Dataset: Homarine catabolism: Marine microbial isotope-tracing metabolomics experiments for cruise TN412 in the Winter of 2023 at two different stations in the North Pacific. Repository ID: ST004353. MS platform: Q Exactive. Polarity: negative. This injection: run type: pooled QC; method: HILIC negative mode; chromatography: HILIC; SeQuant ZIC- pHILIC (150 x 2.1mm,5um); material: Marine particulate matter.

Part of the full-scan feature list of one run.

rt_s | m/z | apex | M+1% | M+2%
237 | 87.008 | 4.7e4 | - | -
237 | 61.010 | 4.5e4 | - | -
237 | 71.013 | 4.0e4 | - | -
237 | 227.069 | 3.5e4 | - | -
237 | 99.925 | 3.2e4 | - | -
237 | 144.975 | 2.9e4 | - | -
239 | 148.112 | 4.3e4 | - | -
239 | 90.970 | 3.7e4 | - | -
242 | 85.998 | 2.9e4 | - | -
244 | 214.082 | 1.5e5 | - | -
244 | 233.067 | 2.8e4 | - | -
244 | 211.280 | 2.8e4 | - | -
245 | 82.040 | 1.6e5 | - | -
245 | 326.852 | 4.3e4 | - | -
245 | 123.055 | 4.1e4 | - | -
245 | 206.046 | 3.7e4 | - | -
246 | 61.017 | 6.7e4 | - | -
246 | 283.630 | 3.4e4 | - | -
246 | 311.169 | 3.1e4 | - | -
247 | 109.040 | 1.7e5 | - | -
247 | 111.019 | 5.9e4 | - | -
248 | 214.080 | 1.3e5 | - | -
248 | 61.004 | 8.3e4 | - | -
248 | 151.039 | 4.1e4 | - | -
248 | 101.023 | 3.0e4 | - | -
248 | 474.287 | 2.7e4 | - | -
249 | 71.013 | 3.9e4 | - | -
249 | 157.012 | 2.9e4 | - | -
249 | 172.957 | 2.9e4 | - | -
251 | 178.026 | 2.7e4 | - | -
251 | 178.934 | 2.6e4 | - | -
253 | 107.035 | 2.1e5 | - | -
253 | 132.056 | 1.5e5 | - | -
253 | 91.029 | 1.2e5 | - | -
253 | 131.035 | 5.8e4 | - | -
253 | 112.984 | 2.9e4 | - | -
254 | 61.001 | 1.8e5 | - | -
254 | 136.990 | 6.4e4 | - | -
254 | 79.956 | 3.3e4 | - | -
254 | 239.107 | 3.0e4 | - | -
254 | 99.925 | 2.9e4 | - | -
255 | 173.045 | 4.5e4 | - | -
256 | 129.055 | 5.3e4 | - | -
256 | 138.038 | 2.3e4 | - | -
257 | 148.112 | 3.5e4 | - | -
257 | 117.018 | 2.4e4 | - | -
257 | 134.894 | 2.4e4 | - | -
260 | 249.098 | 3.4e4 | - | -
260 | 188.939 | 3.3e4 | - | -
260 | 211.280 | 3.0e4 | - | -
261 | 326.852 | 3.5e4 | - | -
262 | 227.065 | 3.7e4 | - | -
263 | 283.630 | 3.5e4 | - | -
263 | 119.001 | 2.7e4 | - | -
264 | 61.027 | 6.0e4 | - | -
264 | 162.939 | 4.3e4 | - | -
264 | 101.981 | 3.0e4 | - | -
265 | 93.045 | 1.9e5 | - | -
265 | 212.017 | 4.1e4 | - | -
265 | 206.163 | 3.0e4 | - | -
267 | 227.202 | 3.3e4 | - | -
268 | 80.916 | 4.2e4 | - | -
268 | 71.013 | 3.2e4 | - | -
268 | 212.875 | 3.0e4 | - | -
268 | 194.906 | 2.8e4 | - | -
268 | 101.023 | 2.8e4 | - | -
268 | 167.053 | 2.3e4 | - | -
271 | 192.052 | 3.8e4 | - | -
273 | 236.861 | 3.6e4 | - | -
274 | 227.066 | 2.7e4 | - | -
275 | 186.113 | 6.1e4 | - | -
276 | 83.024 | 2.0e5 | - | -
276 | 214.082 | 1.0e5 | - | -
276 | 276.854 | 3.5e4 | - | -
277 | 109.040 | 9.7e4 | - | -
277 | 82.040 | 8.8e4 | - | -
277 | 107.035 | 6.7e4 | - | -
277 | 91.029 | 5.4e4 | - | -
279 | 137.035 | 2.4e5 | - | -
279 | 61.009 | 3.2e4 | - | -
279 | 134.894 | 2.5e4 | - | -
280 | 61.017 | 9.2e4 | - | -
280 | 249.098 | 3.5e4 | - | -
280 | 194.905 | 2.7e4 | - | -
282 | 110.975 | 1.7e5 | - | -
282 | 80.916 | 2.8e4 | - | -
282 | 212.874 | 2.5e4 | - | -
283 | 61.006 | 5.3e4 | - | -
283 | 221.155 | 4.3e4 | - | -
284 | 101.980 | 2.7e4 | - | -
285 | 227.202 | 3.8e4 | - | -
287 | 311.169 | 4.1e4 | - | -
287 | 122.024 | 3.6e4 | - | -
287 | 227.062 | 3.4e4 | - | -
289 | 84.950 | 2.3e5 | - | -
289 | 63.991 | 3.0e4 | - | -
290 | 167.931 | 4.8e4 | - | -
290 | 61.009 | 4.0e4 | - | -
290 | 101.982 | 2.1e4 | - | -
291 | 212.875 | 2.6e4 | - | -
292 | 61.036 | 9.5e4 | - | -
293 | 115.075 | 1.5e5 | - | -
293 | 61.027 | 6.3e4 | - | -
293 | 95.975 | 4.0e4 | - | -
294 | 276.854 | 3.1e4 | - | -
295 | 212.017 | 4.6e4 | - | -
295 | 222.970 | 3.2e4 | - | -
295 | 122.024 | 2.8e4 | - | -
296 | 112.985 | 5.0e4 | - | -
296 | 283.630 | 3.9e4 | - | -
297 | 83.024 | 1.7e5 | - | -
297 | 91.029 | 4.9e4 | - | -
297 | 82.040 | 4.8e4 | - | -
297 | 90.970 | 3.1e4 | - | -
297 | 162.939 | 2.3e4 | - | -
298 | 236.861 | 3.7e4 | - | -
300 | 114.935 | 1.1e5 | - | -
302 | 115.003 | 4.0e4 | - | -
302 | 72.992 | 3.9e4 | - | -
302 | 99.019 | 3.6e4 | - | -
302 | 61.004 | 6.1e4 | - | -
302 | 311.169 | 3.8e4 | - | -
302 | 248.898 | 2.6e4 | - | -
303 | 85.028 | 1.5e5 | - | -
303 | 155.001 | 9.5e4 | - | -
303 | 141.001 | 8.9e4 | - | -
303 | 61.017 | 6.6e4 | - | -
303 | 61.027 | 6.3e4 | - | -
303 | 184.007 | 4.5e4 | - | -
303 | 239.107 | 3.4e4 | - | -
303 | 244.906 | 2.8e4 | - | -
305 | 146.024 | 5.2e4 | - | -
306 | 214.080 | 1.3e5 | - | -
306 | 222.970 | 4.1e4 | - | -
306 | 178.934 | 2.4e4 | - | -
307 | 239.113 | 3.8e4 | - | -
309 | 148.112 | 4.0e4 | - | -
310 | 87.008 | 7.9e4 | - | -
310 | 111.019 | 4.6e4 | - | -
310 | 80.916 | 4.3e4 | - | -
311 | 135.044 | 4.2e4 | - | -
312 | 236.861 | 2.6e4 | - | -
314 | 165.040 | 2.9e4 | - | -
314 | 135.050 | 3.0e4 | - | -
315 | 103.039 | 1.1e5 | - | -
315 | 114.935 | 1.0e5 | - | -
315 | 61.004 | 7.9e4 | - | -
316 | 63.991 | 4.6e4 | - | -
316 | 96.984 | 2.4e4 | - | -
317 | 283.630 | 4.1e4 | - | -
318 | 227.202 | 2.9e4 | - | -
319 | 249.046 | 3.2e4 | - | -
320 | 74.990 | 5.8e4 | - | -
320 | 236.861 | 3.4e4 | - | -
321 | 114.935 | 9.5e4 | - | -
321 | 260.880 | 4.8e4 | - | -
323 | 83.024 | 1.4e5 | - | -
324 | 94.029 | 4.0e4 | - | -
324 | 61.009 | 3.6e4 | - | -
325 | 61.027 | 7.4e4 | - | -
325 | 61.008 | 3.2e4 | - | -
326 | 115.075 | 1.5e5 | - | -
327 | 78.918 | 4.0e4 | - | -
327 | 99.019 | 3.1e4 | - | -
328 | 61.026 | 7.1e4 | - | -
330 | 115.039 | 1.2e5 | - | -
330 | 227.202 | 4.5e4 | - | -
330 | 311.169 | 4.1e4 | - | -
331 | 114.935 | 1.2e5 | - | -
331 | 112.985 | 3.5e4 | - | -
332 | 61.017 | 7.2e4 | - | -
332 | 227.058 | 4.5e4 | - | -
333 | 139.975 | 1.3e5 | - | -
333 | 244.906 | 4.7e4 | - | -
334 | 101.023 | 4.4e4 | - | -
334 | 90.970 | 3.5e4 | - | -
334 | 113.023 | 2.2e4 | - | -
335 | 172.957 | 4.8e4 | - | -
335 | 71.013 | 3.7e4 | - | -
335 | 63.991 | 3.7e4 | - | -
335 | 101.980 | 2.3e4 | - | -
336 | 151.039 | 4.2e4 | - | -
337 | 215.009 | 2.8e4 | - | -
340 | 115.075 | 1.5e5 | - | -
340 | 61.010 | 4.3e4 | - | -
340 | 239.107 | 3.9e4 | - | -
340 | 79.956 | 3.8e4 | - | -
340 | 222.970 | 3.6e4 | - | -
340 | 88.039 | 3.5e4 | - | -
341 | 212.019 | 4.0e4 | - | -
342 | 109.941 | 2.7e4 | - | -
343 | 207.066 | 9.1e4 | - | -
343 | 170.996 | 5.4e4 | - | -
343 | 227.057 | 4.2e4 | - | -
343 | 163.076 | 4.0e4 | - | -
344 | 184.007 | 4.2e4 | - | -
344 | 206.163 | 3.9e4 | - | -
345 | 132.056 | 2.0e5 | - | -
345 | 91.029 | 1.8e5 | - | -
345 | 65.013 | 1.5e5 | - | -
